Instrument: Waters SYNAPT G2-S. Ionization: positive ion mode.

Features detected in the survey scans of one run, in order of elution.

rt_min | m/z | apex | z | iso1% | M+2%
2.89 | 193.907 | 1.0e2 | - | - | -
2.89 | 122.060 | 9.7e1 | - | - | -
2.89 | 70.941 | 7.9e1 | - | - | -
2.90 | 142.959 | 2.0e2 | - | - | -
2.90 | 177.958 | 1.2e2 | - | - | -
2.90 | 163.039 | 1.2e2 | - | - | -
2.90 | 200.145 | 1.1e2 | - | - | -
2.90 | 179.063 | 8.9e1 | - | - | -
2.92 | 111.967 | 3.1e2 | - | - | -
2.92 | 236.934 | 2.0e2 | - | - | -
2.92 | 247.891 | 1.4e2 | - | - | -
2.92 | 223.907 | 1.4e2 | - | - | -
2.95 | 413.264 | 1.9e2 | - | - | -
2.95 | 201.863 | 1.7e2 | - | - | -
2.95 | 186.898 | 1.3e2 | - | - | -
2.95 | 152.058 | 9.0e1 | - | - | -
2.95 | 363.786 | 8.8e1 | - | - | -
2.95 | 330.842 | 6.1e1 | - | - | -
2.97 | 218.866 | 2.3e2 | - | - | -
2.97 | 222.956 | 9.3e1 | - | - | -
2.98 | 136.931 | 4.6e2 | - | - | -
2.98 | 86.017 | 1.4e2 | - | - | -
2.98 | 103.956 | 1.3e2 | - | - | -
2.98 | 429.237 | 8.9e1 | - | - | -
2.99 | 214.918 | 3.6e2 | - | - | -
2.99 | 241.885 | 3.1e2 | - | - | -
2.99 | 154.987 | 1.2e2 | - | - | -
2.99 | 112.955 | 9.2e1 | - | - | -
2.99 | 156.960 | 7.5e1 | - | - | -
3.00 | 114.964 | 3.8e2 | - | - | -
3.00 | 151.922 | 3.2e2 | - | - | -
3.00 | 301.073 | 2.7e2 | - | - | -
3.00 | 195.909 | 2.7e2 | - | - | -
3.01 | 137.964 | 3.0e2 | - | - | -
3.01 | 141.935 | 1.7e2 | - | - | -
3.01 | 154.982 | 1.5e2 | - | - | -
3.01 | 197.127 | 1.4e2 | - | - | -
3.02 | 170.977 | 2.6e2 | - | - | -
3.02 | 177.126 | 1.0e2 | - | - | -
3.02 | 93.974 | 6.6e1 | - | - | -
3.02 | 112.978 | 5.9e1 | - | - | -
3.03 | 189.936 | 2.1e2 | - | - | -
3.03 | 263.866 | 1.4e2 | - | - | -
3.03 | 219.936 | 1.4e2 | - | - | -
3.05 | 176.985 | 2.6e2 | - | - | -
3.05 | 101.966 | 1.2e2 | - | - | -
3.05 | 132.004 | 9.8e1 | - | - | -
3.05 | 200.145 | 9.6e1 | - | - | -
3.06 | 145.035 | 1.6e2 | - | - | -
3.06 | 94.965 | 1.6e2 | - | - | -
3.07 | 219.054 | 2.3e2 | - | - | -
3.07 | 262.859 | 1.8e2 | - | - | -
3.07 | 179.916 | 1.8e2 | - | - | -
3.07 | 229.857 | 1.3e2 | - | - | -
3.07 | 392.817 | 5.5e1 | - | - | -
3.08 | 201.887 | 2.6e2 | - | - | -
3.08 | 213.889 | 1.6e2 | - | - | -
3.08 | 142.967 | 1.5e2 | - | - | -
3.08 | 101.940 | 1.4e2 | - | - | -
3.08 | 152.902 | 1.4e2 | - | - | -
3.08 | 116.029 | 1.1e2 | - | - | -
3.09 | 102.013 | 2.3e2 | - | - | -
3.09 | 161.094 | 1.5e2 | - | - | -
3.09 | 95.975 | 1.5e2 | - | - | -
3.09 | 138.968 | 1.4e2 | - | - | -
3.09 | 114.986 | 1.2e2 | - | - | -
3.09 | 197.897 | 8.4e1 | - | - | -
3.09 | 616.649 | 7.8e1 | - | - | -
3.10 | 179.062 | 1.6e2 | - | - | -
3.10 | 168.952 | 1.0e2 | - | - | -
3.10 | 309.854 | 8.0e1 | - | - | -
3.10 | 155.974 | 7.9e1 | - | - | -
3.11 | 230.890 | 4.2e2 | - | - | -
3.11 | 181.931 | 3.0e2 | - | - | -
3.11 | 133.926 | 1.3e2 | - | - | -
3.11 | 270.918 | 5.5e1 | - | - | -
3.12 | 166.958 | 1.9e2 | - | - | -
3.12 | 141.002 | 1.5e2 | - | - | -
3.12 | 112.967 | 8.4e1 | - | - | -
3.14 | 241.882 | 3.3e2 | - | - | -
3.14 | 116.975 | 1.9e2 | - | - | -
3.14 | 161.096 | 1.1e2 | - | - | -
3.14 | 277.878 | 1.0e2 | - | - | -
3.14 | 187.127 | 9.6e1 | - | - | -
3.14 | 193.905 | 8.8e1 | - | - | -
3.17 | 218.865 | 2.3e2 | - | - | -
3.17 | 131.950 | 1.8e2 | - | - | -
3.17 | 199.181 | 1.4e2 | - | - | -
3.17 | 307.860 | 1.1e2 | - | - | -
3.17 | 201.863 | 7.4e1 | - | - | -
3.18 | 95.973 | 3.2e2 | - | - | -
3.18 | 140.965 | 2.4e2 | - | - | -
3.18 | 134.942 | 2.0e2 | - | - | -
3.18 | 149.023 | 1.9e2 | - | - | -
3.18 | 275.887 | 1.7e2 | - | - | -
3.18 | 223.905 | 1.5e2 | - | - | -
3.18 | 236.936 | 1.4e2 | - | - | -
3.18 | 144.981 | 1.0e2 | - | - | -
3.18 | 177.947 | 8.1e1 | - | - | -
3.19 | 190.935 | 2.7e2 | - | - | -
